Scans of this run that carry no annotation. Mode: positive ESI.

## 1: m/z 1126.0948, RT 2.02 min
Low [up to 10%]: 419.1143,468.1868 | Mid [10 to 50%]: 146.0323,189.0504,206.0805,227.0568,922.0154,923.0248 | High [over 50%]: 188.0495,205.0764

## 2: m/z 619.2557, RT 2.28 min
High [over 50%]: 86.0626,155.8758,217.0615,243.1157,245.0533,374.1039,414.0868,454.1205,477.9846,617.2811

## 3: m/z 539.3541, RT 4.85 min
Mid [10 to 50%]: 86.0579,124.0576,134.9752,163.8777,233.0609,241.1024,271.1761,339.2303,340.1720 | High [over 50%]: 270.1699

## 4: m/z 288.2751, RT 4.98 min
Mid [10 to 50%]: 115.0221,158.0346,159.0421,176.0449,184.0520,201.0340,202.0385,270.2611,271.2672 | High [over 50%]: 288.2749

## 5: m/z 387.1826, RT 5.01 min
Mid [10 to 50%]: 101.0243,175.9945,180.1127,192.9963,201.1062,231.0555,275.0507,331.1169,332.1430 | High [over 50%]: 174.9914

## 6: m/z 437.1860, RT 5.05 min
Low [up to 10%]: 83.0218,110.0456,119.0570,124.0066,125.0072,155.0059,212.2148 | Mid [10 to 50%]: 154.9797,303.1060 | High [over 50%]: 437.1861

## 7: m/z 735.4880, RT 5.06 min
Low [up to 10%]: 110.0394,129.0735,185.0538,321.2710,324.2990,424.1615 | Mid [10 to 50%]: 323.2936,438.1869 | High [over 50%]: 184.0496,437.1860

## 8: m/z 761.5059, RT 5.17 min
Low [up to 10%]: 325.3113,347.2915,348.2949,349.3102,439.1941,440.1931 | Mid [10 to 50%]: 184.0500,438.1883 | High [over 50%]: 437.1861

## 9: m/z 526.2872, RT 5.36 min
Mid [10 to 50%]: 105.0390,176.9699,184.0460,361.2597,385.2640,401.2547,435.1727,463.2126 | High [over 50%]: 481.2258,482.2271

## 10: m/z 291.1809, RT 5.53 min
Low [up to 10%]: 117.0478,166.8921 | Mid [10 to 50%]: 203.0835,217.0960,219.1234,220.1598,233.1350,234.1376,250.1685 | High [over 50%]: 249.1677

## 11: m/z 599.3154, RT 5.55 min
Low [up to 10%]: 109.0797,118.0524,184.0447,265.2384 | Mid [10 to 50%]: 97.0663,98.9503,154.9834,172.9991,340.2808 | High [over 50%]: 339.2768

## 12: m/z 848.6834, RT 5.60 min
Low [up to 10%]: 104.0730,185.0483,498.3472,522.3514,523.3425,544.3292 | Mid [10 to 50%]: 184.0501,497.3383,518.3186 | High [over 50%]: 496.3327

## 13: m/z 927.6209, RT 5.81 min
Mid [10 to 50%]: 246.0763,465.3120,466.3217,471.2705,508.3695,530.3505,531.3599,923.0175,924.0068 | High [over 50%]: 464.3078

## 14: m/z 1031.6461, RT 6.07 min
Mid [10 to 50%]: 189.1250,341.2941,508.2991,525.3707,526.3094,527.3109,528.3166,546.3469,547.3502 | High [over 50%]: 524.3660

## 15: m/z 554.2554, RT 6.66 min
Mid [10 to 50%]: 104.0738,109.0675,184.0488,229.1831,270.2657,420.1755,434.2050,551.6257 | High [over 50%]: 419.1717,554.2574

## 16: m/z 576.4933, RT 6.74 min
Mid [10 to 50%]: 104.0795,131.0159,184.0480,263.2437,299.2498,299.2956,574.4733 | High [over 50%]: 219.1529,298.2950,576.4943

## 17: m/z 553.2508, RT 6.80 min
Mid [10 to 50%]: 225.0224,285.9980,551.6240 | High [over 50%]: 223.0424,284.9973,299.0470,355.0574,356.0571,550.6206,553.2512

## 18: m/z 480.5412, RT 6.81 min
Low [up to 10%]: 68.0910,84.9904,226.2338,242.2707,282.2980,293.2208,301.2581,383.1773,470.4005 | High [over 50%]: 480.5412

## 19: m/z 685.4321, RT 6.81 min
Low [up to 10%]: 502.4030,506.3886,552.3292,613.2606,625.3754,630.3796 | Mid [10 to 50%]: 505.3780,629.3725 | High [over 50%]: 184.0502,685.4325

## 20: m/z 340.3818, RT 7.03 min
Mid [10 to 50%]: 70.0532,105.0008,120.0573,171.0742,184.0468,255.1623,264.2579,275.9148,320.2296 | High [over 50%]: 340.3840

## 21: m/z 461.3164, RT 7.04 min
Low [up to 10%]: 135.0822,290.0871,401.1198,459.4701 | Mid [10 to 50%]: 139.8871,163.1275,212.0787,239.2350,367.0988 | High [over 50%]: 461.3148

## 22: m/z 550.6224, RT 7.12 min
Low [up to 10%]: 91.0212,102.0082,177.0625,248.1920,259.1856,282.2780,298.3276,484.5483,546.3019 | High [over 50%]: 550.6217

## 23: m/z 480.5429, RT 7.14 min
Low [up to 10%]: 155.1620,169.0801,209.0726,228.2107,241.1967,242.2677,264.2501,278.1283,464.5159 | High [over 50%]: 480.5432

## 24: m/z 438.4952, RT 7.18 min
Low [up to 10%]: 178.0083,202.1453,212.1801,214.2360,226.2418,242.2648,254.1152,282.2981,419.8232 | High [over 50%]: 438.4957

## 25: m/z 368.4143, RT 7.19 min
Mid [10 to 50%]: 91.0193,107.0499,109.0670,119.0506,135.0869,147.1088,186.1150,187.1254,199.1348 | High [over 50%]: 368.4156

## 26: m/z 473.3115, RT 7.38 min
Low [up to 10%]: 229.0805,250.0562,417.3012,473.3170 | Mid [10 to 50%]: 249.0499,306.1199,362.1856,417.2446 | High [over 50%]: 305.1164,361.1825

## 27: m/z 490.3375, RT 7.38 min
Low [up to 10%]: 250.0568,306.1221,363.1867,473.3089 | Mid [10 to 50%]: 249.0502,305.1150,362.1846,417.2472,418.2494 | High [over 50%]: 361.1815

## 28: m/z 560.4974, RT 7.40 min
Mid [10 to 50%]: 104.0705,124.9688,133.0517,164.1374,184.0498,283.2276,501.3336,519.0240,553.9116 | High [over 50%]: 560.4969

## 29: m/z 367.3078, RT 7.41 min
High [over 50%]: 107.0541,119.0550,123.0850,139.0654,161.1088,181.0908,197.0446,285.1782,350.2667,352.3485

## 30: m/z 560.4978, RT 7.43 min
Low [up to 10%]: 50.0768,147.0870,154.0571,310.7527,391.2026,483.2506,501.3323 | Mid [10 to 50%]: 86.0603,104.0708 | High [over 50%]: 560.4983

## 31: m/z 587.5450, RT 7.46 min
Mid [10 to 50%]: 86.9916,97.1313,104.0752,175.0896,184.0500,265.2501,527.3428,528.3436,528.4641 | High [over 50%]: 587.5421

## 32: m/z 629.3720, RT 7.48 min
Mid [10 to 50%]: 168.0350,186.1262,271.2360,283.2616,347.2304,356.0805,359.2160,380.9944 | High [over 50%]: 560.4996,629.3720

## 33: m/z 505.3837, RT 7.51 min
High [over 50%]: 99.0831,124.0554,131.0524,133.0541,144.0479,156.0798,178.0933,203.0764,221.1203,264.2481

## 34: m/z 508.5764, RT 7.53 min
Low [up to 10%]: 87.0063,89.0232,167.0826,297.2659,391.2128,406.2678,493.5425 | Mid [10 to 50%]: 133.0572,270.3014 | High [over 50%]: 508.5752

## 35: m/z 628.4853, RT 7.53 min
Mid [10 to 50%]: 119.0530,127.0814,282.2919,283.2447,349.3189,355.2929,447.4236,496.2710,561.5038 | High [over 50%]: 560.4969

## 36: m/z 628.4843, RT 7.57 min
Mid [10 to 50%]: 160.0140,496.2592,532.3921,558.4933,560.5860,562.5047,614.5981,628.4927 | High [over 50%]: 560.4952,561.5002

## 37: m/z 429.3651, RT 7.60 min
Mid [10 to 50%]: 109.0711,137.0685,149.0674,160.0921,163.0888,177.0690,191.0844,192.0899,219.1177 | High [over 50%]: 165.0639

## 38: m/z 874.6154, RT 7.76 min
Low [up to 10%]: 185.0530,337.1577,338.1418,424.4429,451.4015,561.5021 | Mid [10 to 50%]: 184.0498,338.0956,560.4961 | High [over 50%]: 337.0928

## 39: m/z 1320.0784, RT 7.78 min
Low [up to 10%]: 184.0606,772.6032,781.6226,786.5272,786.6229 | Mid [10 to 50%]: 780.5512,781.5571,783.5708,784.5756 | High [over 50%]: 782.5633

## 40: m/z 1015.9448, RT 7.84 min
Low [up to 10%]: 168.0500,186.0552,354.1464,381.2029,477.4244,746.3659,769.5815 | Mid [10 to 50%]: 561.4986,562.5004 | High [over 50%]: 560.4951

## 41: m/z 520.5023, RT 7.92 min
Mid [10 to 50%]: 126.0231,212.1859,264.2829,264.3190,265.2565,272.9274,280.0312,282.2647,424.4793 | High [over 50%]: 264.2517

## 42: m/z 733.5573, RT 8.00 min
Mid [10 to 50%]: 177.0625,183.9782,329.7694,337.1022,415.1760,417.4597,561.4974,730.5436,733.5477 | High [over 50%]: 184.0489

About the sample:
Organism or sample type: Homo sapiens
Acquired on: maXis
Method: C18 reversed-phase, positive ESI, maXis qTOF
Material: sputum
Title: Cross Sectional CF Sputum Samples
Tags: cystic fibrosis, sputum
Repository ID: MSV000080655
